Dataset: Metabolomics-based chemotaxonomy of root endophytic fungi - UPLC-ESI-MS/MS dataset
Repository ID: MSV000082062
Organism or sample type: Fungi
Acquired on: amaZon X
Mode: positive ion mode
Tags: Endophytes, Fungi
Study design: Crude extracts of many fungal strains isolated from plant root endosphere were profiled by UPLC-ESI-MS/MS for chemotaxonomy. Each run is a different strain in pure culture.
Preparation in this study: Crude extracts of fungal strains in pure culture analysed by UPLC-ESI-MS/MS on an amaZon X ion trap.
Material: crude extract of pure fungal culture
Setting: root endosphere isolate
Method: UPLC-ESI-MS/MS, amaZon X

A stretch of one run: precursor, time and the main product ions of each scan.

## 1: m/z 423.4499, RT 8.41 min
207.074/6
249.141/9
251.017/6
265.121/7
269.064/7
280.078/6
281.195/7
283.157/6
295.149/12
299.186/7
307.154/13
313.214/9
317.202/7
321.209/6
335.164/13
336.028/6
337.100/8
339.089/7
341.227/11
352.162/7
353.178/31
361.195/12
364.207/13
365.136/8
369.121/10
377.230/7
381.180/7
387.248/18
395.250/9
401.815/6
403.189/10
404.185/18
405.225/100
406.261/32
407.256/15
415.151/6

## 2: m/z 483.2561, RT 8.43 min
205.015/4
233.096/18
235.088/7
251.009/2
342.035/2
367.156/3
385.200/2
409.146/2
410.138/4
411.163/7
412.150/3
413.129/4
420.241/3
421.245/3
422.220/3
424.215/4
425.128/2
437.208/4
438.312/2
447.276/4
453.209/2
455.136/8
456.171/2
463.237/8
464.112/4
465.171/100
466.141/28
467.175/11

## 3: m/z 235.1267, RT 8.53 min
105.137/6
117.075/8
119.121/7
129.080/3
130.055/2
131.100/27
133.149/11
139.099/6
141.091/4
142.077/5
144.057/8
147.096/39
149.166/4
151.071/21
153.090/2
157.133/45
159.113/100
161.074/13
163.118/2
165.072/5
174.038/5
175.079/65
176.099/34
179.123/16
185.083/47
189.082/74
190.015/3
191.113/66
193.091/24
202.060/7
203.094/53
205.047/40
206.067/4
207.101/26
217.054/18

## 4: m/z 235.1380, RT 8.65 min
105.080/2
117.058/8
119.095/9
124.897/3
129.072/3
131.088/7
133.063/7
135.050/5
139.030/12
144.097/6
147.100/23
149.135/4
151.104/9
157.099/30
159.107/53
161.131/11
165.023/5
175.102/29
176.083/13
177.197/2
179.076/10
185.080/28
189.116/67
191.108/50
193.083/13
202.067/9
203.065/23
205.050/100
206.068/9
207.131/20
217.088/10
220.019/4

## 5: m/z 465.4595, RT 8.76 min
204.041/5
205.046/100
206.054/12
233.090/41
234.088/5
407.091/3
435.150/2
437.126/13

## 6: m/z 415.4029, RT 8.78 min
115.089/2
117.092/3
119.099/100
120.080/10
126.941/8
133.009/13
134.897/3
151.019/4
232.897/3
234.053/3
247.085/3
251.001/3
258.992/3
277.005/11
279.137/7
295.076/39
296.147/3
301.303/4
343.209/2
397.128/28
398.188/6

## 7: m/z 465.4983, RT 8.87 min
204.077/4
205.052/100
206.090/10
207.022/2
233.084/40
234.117/5
394.086/2
407.139/3
437.154/13
438.059/2
447.217/2

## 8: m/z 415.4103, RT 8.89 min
115.071/4
119.094/29
120.079/4
127.004/5
133.080/7
233.049/2
247.076/2
277.027/6
295.052/9
317.194/2
379.153/3
395.822/2
396.223/2
397.114/100
398.127/26
399.226/4

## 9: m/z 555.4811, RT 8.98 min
191.060/6
233.158/19
281.065/4
295.078/18
296.125/6
319.272/3
323.099/44
324.093/12
325.136/4
442.169/3
445.180/4
467.223/5
473.094/7
483.156/13
484.082/9
485.150/15
486.169/8
495.186/3
498.146/6
499.168/6
500.167/3
508.164/3
509.153/8
510.166/4
511.145/6
513.168/55
514.155/22
515.167/5
526.130/21
527.170/100
528.157/33
529.169/7
536.162/4
537.140/14
538.214/11
539.287/6

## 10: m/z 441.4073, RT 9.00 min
135.169/6
143.073/9
189.116/6
225.135/10
227.114/7
239.097/9
253.087/9
265.111/9
267.229/6
277.310/6
279.133/8
281.099/7
283.165/11
295.140/10
298.152/6
299.105/21
313.179/6
317.141/14
323.233/7
335.236/9
346.042/6
369.236/15
381.223/6
387.178/25
393.234/8
394.300/11
397.198/6
404.211/13
405.244/45
406.155/10
407.336/15
422.236/23
423.270/100
424.229/32
425.247/19
432.222/13

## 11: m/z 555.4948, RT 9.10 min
233.097/20
234.132/24
279.090/25
283.019/19
298.172/18
300.137/30
301.204/19
307.078/21
323.037/94
361.112/23
424.162/31
439.084/19
456.049/28
467.179/19
477.121/20
481.398/19
482.147/23
483.131/21
484.112/34
485.123/28
492.091/21
497.028/33
509.196/30
509.837/19
511.175/67
513.160/100
521.195/22
526.122/25
527.185/91
528.091/54
536.204/82
537.105/55
537.385/43
537.927/26
538.199/86
539.142/33

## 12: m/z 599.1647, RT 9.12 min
341.096/48
342.009/13
343.095/26
375.036/15
424.179/12
442.066/35
443.121/15
464.794/18
465.086/22
467.161/14
481.098/13
483.008/78
483.921/13
494.164/15
507.243/13
509.073/12
511.089/19
527.158/12
537.174/13
538.159/15
540.204/28
541.241/16
552.123/24
553.172/15
554.205/14
555.192/100
556.173/13
563.269/18
564.218/16
568.028/13
569.105/16
579.160/81
580.217/85
580.965/22
581.282/45
582.148/47

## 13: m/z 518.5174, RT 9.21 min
184.056/100
185.028/4
399.180/2
500.259/82
501.234/24
502.169/5

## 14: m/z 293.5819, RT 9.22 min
105.099/5
107.089/5
109.096/33
110.080/4
119.139/5
121.100/8
137.049/89
138.097/9
141.066/3
145.123/4
147.094/15
163.213/6
165.092/51
165.810/4
166.119/3
169.047/6
173.075/14
174.982/4
179.111/5
183.164/7
187.053/7
191.099/10
193.162/4
201.063/3
205.089/4
215.149/8
229.139/8
230.100/3
233.116/4
235.059/4
239.147/10
240.182/5
257.147/24
274.072/3
275.175/100
276.234/12

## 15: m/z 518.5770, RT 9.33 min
184.038/29
489.048/4
500.282/100
501.277/19
502.253/3

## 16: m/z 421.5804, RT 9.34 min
152.032/72
153.037/7
180.011/14
181.148/9
193.094/9
206.023/5
207.080/6
233.027/6
235.076/7
236.082/5
238.106/9
239.074/10
263.049/6
265.012/18
266.031/5
266.998/8
275.123/7
277.061/7
281.200/10
291.118/5
293.083/100
294.101/20
295.128/48
296.239/9
297.063/4
335.133/41
336.220/11
349.007/5
351.104/13
361.129/30
362.181/12
363.118/6
395.100/6
403.216/10
404.089/10
405.288/14

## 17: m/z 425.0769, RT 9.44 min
157.157/13
189.122/23
196.133/10
211.141/89
212.121/14
225.160/11
227.116/9
229.135/12
236.070/8
241.107/9
261.187/13
265.096/31
269.134/87
270.170/23
281.024/10
283.189/23
293.089/12
299.076/15
301.129/14
305.176/16
309.131/9
319.100/10
337.179/33
339.149/17
353.176/22
355.182/14
371.332/9
389.320/25
395.196/26
396.382/19
397.237/18
405.251/73
406.179/26
407.244/100
408.235/26
423.101/20

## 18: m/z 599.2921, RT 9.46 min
269.172/13
277.074/93
295.985/13
346.929/13
361.094/13
363.134/22
366.179/16
389.084/12
442.152/34
449.295/19
465.084/31
465.877/12
466.152/12
467.122/22
483.035/70
484.180/16
487.022/13
493.290/19
496.991/14
498.131/16
503.391/12
511.129/14
539.151/19
552.137/13
553.224/12
555.214/72
562.337/18
563.099/16
567.229/12
579.213/25
580.133/100
580.429/20
581.070/39
581.277/41
582.243/47
583.316/26

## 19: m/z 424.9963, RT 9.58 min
169.097/16
171.092/25
173.089/10
175.160/11
183.137/10
201.084/14
209.134/12
211.105/25
227.124/12
228.188/15
229.108/55
231.108/9
241.161/11
251.097/10
265.153/19
267.254/20
269.146/15
282.167/11
283.097/22
293.143/27
299.086/15
307.182/13
323.118/15
337.156/13
339.090/10
363.268/19
365.276/12
367.142/14
377.269/15
387.252/16
389.214/20
405.224/59
406.292/20
407.277/100
408.305/23
423.187/27

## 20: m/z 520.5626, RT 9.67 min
184.059/100
185.020/7
502.289/85
503.258/23
504.352/2

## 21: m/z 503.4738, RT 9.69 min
183.048/66
184.062/4
249.067/7
254.719/10
255.092/100
256.048/11
439.840/2
443.229/10
444.243/5
445.287/4
485.108/3

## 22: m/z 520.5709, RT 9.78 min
184.068/100
185.066/3
265.070/55
265.976/4
277.109/7
365.159/3
452.167/3
501.212/2
502.311/76
503.278/18
504.124/2
504.377/3

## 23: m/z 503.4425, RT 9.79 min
183.077/13
221.066/6
249.144/9
255.144/15
299.173/61
331.164/3
340.266/8
341.324/2
348.136/8
349.109/100
460.225/3
483.236/3
484.241/5
485.298/4
486.272/4

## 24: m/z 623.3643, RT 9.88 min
192.912/2
349.111/11
351.107/3
352.133/3
369.140/5
370.429/3
409.116/2
419.209/12
423.184/7
441.110/3
456.325/3
469.110/9
477.131/6
495.200/7
508.048/3
509.187/4
510.052/2
512.055/2
517.221/2
551.129/7
563.335/2
569.233/4
576.215/4
577.131/5
578.131/3
579.332/3
582.306/2
590.226/2
592.330/3
593.369/3
604.135/10
604.433/5
605.189/15
606.187/9
607.212/3
621.395/100

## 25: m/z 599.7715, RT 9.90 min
201.056/38
220.210/28
300.231/22
405.144/35
408.347/25
423.223/30
442.022/41
449.189/22
450.174/22
458.159/25
459.202/52
465.073/66
482.858/47
483.244/47
485.180/22
493.191/23
502.303/21
506.308/23
517.960/23
536.130/27
536.941/41
537.245/35
538.257/91
540.022/22
542.297/26
550.882/37
555.264/64
564.404/29
567.491/33
579.915/21
580.200/55
581.121/100
582.144/52
582.408/48
583.239/70
584.209/33

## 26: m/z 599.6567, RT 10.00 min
171.101/19
244.082/6
262.257/6
272.029/10
296.198/6
317.100/6
345.157/9
346.083/6
347.087/8
393.185/13
412.339/21
441.999/9
449.179/6
459.198/6
483.083/12
484.069/7
485.127/7
501.398/6
511.255/11
529.200/12
536.925/8
538.110/7
539.230/10
550.085/6
555.183/8
556.189/10
557.222/6
562.210/9
565.278/7
580.136/40
581.087/22
581.361/8
582.391/100
583.452/89
584.401/23
588.814/7

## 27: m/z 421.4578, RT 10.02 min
151.990/6
179.971/2
181.088/3
207.100/3
233.138/2
249.118/4
263.073/2
266.004/3
277.150/4
293.094/100
293.741/3
294.080/10
295.147/10
296.082/2
361.155/86
362.174/19
363.169/4
386.197/2
402.143/2
403.125/2

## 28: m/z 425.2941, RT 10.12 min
155.108/12
171.070/10
187.173/9
197.139/8
209.100/24
210.142/8
211.051/13
225.039/11
227.127/17
229.167/31
236.073/15
237.186/11
243.105/37
244.117/47
245.155/46
249.156/19
263.134/10
265.124/9
267.154/59
268.200/14
279.121/10
283.115/13
285.181/40
301.202/9
305.218/12
319.186/20
320.167/9
337.276/12
338.185/9
366.054/11
389.227/96
390.259/31
405.212/28
407.256/100
408.293/25
423.160/63

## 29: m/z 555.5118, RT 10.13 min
214.991/15
282.968/15
286.990/17
293.189/27
298.931/14
300.120/31
300.995/22
317.085/19
319.276/21
353.109/14
355.135/14
361.144/16
379.121/14
391.163/24
423.228/16
427.272/15
470.559/13
473.076/20
491.173/16
493.260/30
495.268/22
511.168/47
512.150/16
520.210/25
521.380/15
525.116/13
527.221/22
528.137/16
529.068/14
535.510/15
536.204/100
536.832/22
537.235/75
537.422/16
538.392/48
539.268/77

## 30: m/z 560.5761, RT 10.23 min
175.059/7
185.098/19
187.213/8
226.155/8
228.839/6
241.208/5
281.206/50
282.262/14
295.205/66
296.199/26
297.192/24
304.297/6
305.114/10
306.101/10
307.147/8
323.179/39
324.138/10
348.092/8
384.113/9
396.243/6
398.126/11
406.161/22
407.110/9
408.149/6
414.151/8
424.193/9
432.267/5
434.203/24
435.094/6
452.170/99
453.179/27
472.124/6
524.294/11
542.208/100
543.181/20
544.317/6
